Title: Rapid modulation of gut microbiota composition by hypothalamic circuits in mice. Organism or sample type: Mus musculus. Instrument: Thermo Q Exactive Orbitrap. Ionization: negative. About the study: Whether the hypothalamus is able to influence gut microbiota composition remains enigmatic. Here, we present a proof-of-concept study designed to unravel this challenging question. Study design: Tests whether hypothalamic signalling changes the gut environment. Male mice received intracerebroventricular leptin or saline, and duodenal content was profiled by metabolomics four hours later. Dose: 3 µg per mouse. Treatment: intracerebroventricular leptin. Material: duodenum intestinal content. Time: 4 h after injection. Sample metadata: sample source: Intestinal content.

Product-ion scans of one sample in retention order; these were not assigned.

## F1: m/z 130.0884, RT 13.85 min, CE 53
strong (>30%): 61.988
medium (5-30%): 89.450 88.596 88.041 60.236 53.438 51.548

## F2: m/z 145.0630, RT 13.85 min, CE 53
strong (>30%): 91.992 86.717 73.581 65.441 56.181

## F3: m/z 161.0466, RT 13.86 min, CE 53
strong (>30%): 143.949 134.823 104.986 91.989 90.118 50.029

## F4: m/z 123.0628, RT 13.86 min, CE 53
strong (>30%): 63.485 59.143 59.101

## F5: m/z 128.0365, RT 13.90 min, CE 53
strong (>30%): 128.037
medium (5-30%): 91.992
weak (<5%): 94.966 50.975

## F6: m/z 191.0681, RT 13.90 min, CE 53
strong (>30%): 179.142 157.993 131.048 102.950 87.926 74.025
medium (5-30%): 101.878

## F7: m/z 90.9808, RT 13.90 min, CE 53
strong (>30%): 74.229 68.562 51.858

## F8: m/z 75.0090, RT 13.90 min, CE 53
strong (>30%): 75.009
medium (5-30%): 56.716

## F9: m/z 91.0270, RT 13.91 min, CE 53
strong (>30%): 85.338 62.462 56.551 53.203

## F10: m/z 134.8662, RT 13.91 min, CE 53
strong (>30%): 134.867 92.026 65.015
medium (5-30%): 91.993 91.013 89.025 66.010

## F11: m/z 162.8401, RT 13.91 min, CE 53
strong (>30%): 162.840 125.965 120.033 92.016

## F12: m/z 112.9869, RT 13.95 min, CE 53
strong (>30%): 68.996
weak (<5%): 112.987

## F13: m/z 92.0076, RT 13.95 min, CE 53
strong (>30%): 75.665 68.782 65.356 57.182

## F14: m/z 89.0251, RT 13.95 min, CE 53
strong (>30%): 89.025
weak (<5%): 81.863 54.384 54.247 51.185 51.133

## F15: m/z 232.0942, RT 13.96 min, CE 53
strong (>30%): 99.927 73.041
medium (5-30%): 232.095 187.943 176.083 127.053 115.922 99.921

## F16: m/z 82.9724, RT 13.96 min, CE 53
strong (>30%): 77.828 75.725 75.476 62.819 55.886

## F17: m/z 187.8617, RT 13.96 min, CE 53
strong (>30%): 159.880 141.870 61.988
medium (5-30%): 100.971

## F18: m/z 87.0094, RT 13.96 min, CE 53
strong (>30%): 85.243 79.122 78.962 73.162 70.281 61.561 51.875

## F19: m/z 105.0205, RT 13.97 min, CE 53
strong (>30%): 59.014
medium (5-30%): 105.021 98.980 91.994

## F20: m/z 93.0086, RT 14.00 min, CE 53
strong (>30%): 93.011 69.303 65.015 64.680 56.562

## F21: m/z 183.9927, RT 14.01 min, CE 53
strong (>30%): 69.999 68.996
medium (5-30%): 151.443 143.577 136.652 113.991 104.724 78.470 70.133 55.239

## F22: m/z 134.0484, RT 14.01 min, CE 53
strong (>30%): 134.049 107.038
medium (5-30%): 92.026 91.993 88.068

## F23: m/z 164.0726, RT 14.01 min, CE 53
strong (>30%): 147.047 104.897 63.979 52.034

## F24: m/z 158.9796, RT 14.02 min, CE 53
strong (>30%): 120.309 109.839 103.991 94.529 65.519 61.988 57.404
medium (5-30%): 60.310 54.908 52.675 51.636

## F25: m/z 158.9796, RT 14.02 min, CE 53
strong (>30%): 155.622 136.038 132.494 113.511 96.335 91.991 87.082

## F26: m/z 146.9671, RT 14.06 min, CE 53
strong (>30%): 61.988

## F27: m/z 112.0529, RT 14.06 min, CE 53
strong (>30%): 112.053
weak (<5%): 91.991 82.265 59.699

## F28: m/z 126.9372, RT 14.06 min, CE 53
strong (>30%): 82.947
medium (5-30%): 115.344 91.991 74.876 74.233 71.822 64.363 56.373

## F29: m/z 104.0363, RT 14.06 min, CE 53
strong (>30%): 104.037 74.025 72.009
medium (5-30%): 91.989

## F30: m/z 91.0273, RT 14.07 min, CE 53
strong (>30%): 80.554 58.983 54.307 52.529

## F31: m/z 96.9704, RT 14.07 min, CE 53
strong (>30%): 78.959
medium (5-30%): 96.971 79.958

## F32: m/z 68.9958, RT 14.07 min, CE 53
strong (>30%): 50.669

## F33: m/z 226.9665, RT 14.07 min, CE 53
strong (>30%): 130.985 102.990 91.991
medium (5-30%): 56.949

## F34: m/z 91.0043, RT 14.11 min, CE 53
strong (>30%): 79.812 78.672 67.213 58.932 57.867 55.898

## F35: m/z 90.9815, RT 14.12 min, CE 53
strong (>30%): 73.812 70.975

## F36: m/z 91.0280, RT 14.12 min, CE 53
strong (>30%): 67.320 50.797

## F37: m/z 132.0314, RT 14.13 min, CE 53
strong (>30%): 92.098 88.041 76.994 71.014

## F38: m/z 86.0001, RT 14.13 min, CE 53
strong (>30%): 86.000

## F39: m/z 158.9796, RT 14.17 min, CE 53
strong (>30%): 130.985 102.990
weak (<5%): 91.991 88.008 86.994 79.956

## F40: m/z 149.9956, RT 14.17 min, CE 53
strong (>30%): 149.996 139.554 137.376 115.125 111.495 91.989 64.393

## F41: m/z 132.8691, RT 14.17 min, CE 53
strong (>30%): 132.869 115.005 71.014 68.996
medium (5-30%): 112.988 101.091 91.990 72.994 69.976

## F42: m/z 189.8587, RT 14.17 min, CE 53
strong (>30%): 143.867 61.988
medium (5-30%): 142.677 141.593 88.342 87.417 79.306 70.931 66.744

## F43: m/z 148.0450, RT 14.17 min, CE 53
strong (>30%): 135.533 80.253 74.936 69.188 68.919

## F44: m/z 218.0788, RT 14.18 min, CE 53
strong (>30%): 209.549 190.880 93.359 91.992 73.041

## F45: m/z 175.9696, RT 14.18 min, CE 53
strong (>30%): 61.988
medium (5-30%): 122.935 115.889 94.049 91.991 83.920

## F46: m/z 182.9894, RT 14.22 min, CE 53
strong (>30%): 68.996
medium (5-30%): 112.987

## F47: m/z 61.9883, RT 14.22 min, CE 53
strong (>30%): 61.988

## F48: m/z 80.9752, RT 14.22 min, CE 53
strong (>30%): 74.781 55.641

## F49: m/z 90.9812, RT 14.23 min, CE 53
strong (>30%): 86.730 85.991 61.513 59.116 55.329 53.596 53.442 51.155

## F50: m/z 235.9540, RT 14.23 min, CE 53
strong (>30%): 61.988
medium (5-30%): 142.465 92.299 81.485 74.675 59.547

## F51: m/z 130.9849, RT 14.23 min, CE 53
strong (>30%): 128.092 124.053 103.922 91.993

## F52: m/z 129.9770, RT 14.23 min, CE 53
strong (>30%): 61.988
medium (5-30%): 104.281 91.990 88.041 87.792 80.175 54.325

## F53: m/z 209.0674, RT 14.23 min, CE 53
strong (>30%): 152.973 140.527 91.991 87.623 80.496 75.256 57.497 53.392

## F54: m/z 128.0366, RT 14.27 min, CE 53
strong (>30%): 128.037
medium (5-30%): 91.991 80.048 68.057

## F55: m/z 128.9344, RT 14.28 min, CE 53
strong (>30%): 84.944
medium (5-30%): 91.991 54.003

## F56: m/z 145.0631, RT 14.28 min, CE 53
strong (>30%): 137.877 125.535 113.686 67.432 65.935 65.666 57.303

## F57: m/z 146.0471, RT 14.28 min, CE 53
strong (>30%): 144.227 102.057 91.990 89.589 85.804 76.269 74.718 64.321

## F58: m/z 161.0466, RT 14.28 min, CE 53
strong (>30%): 132.983 104.988
medium (5-30%): 124.946 65.892

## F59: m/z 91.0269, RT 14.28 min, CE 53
strong (>30%): 58.210 58.011 56.799

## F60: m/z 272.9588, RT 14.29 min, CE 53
strong (>30%): 257.992 251.130 158.054 141.163 136.049 102.990
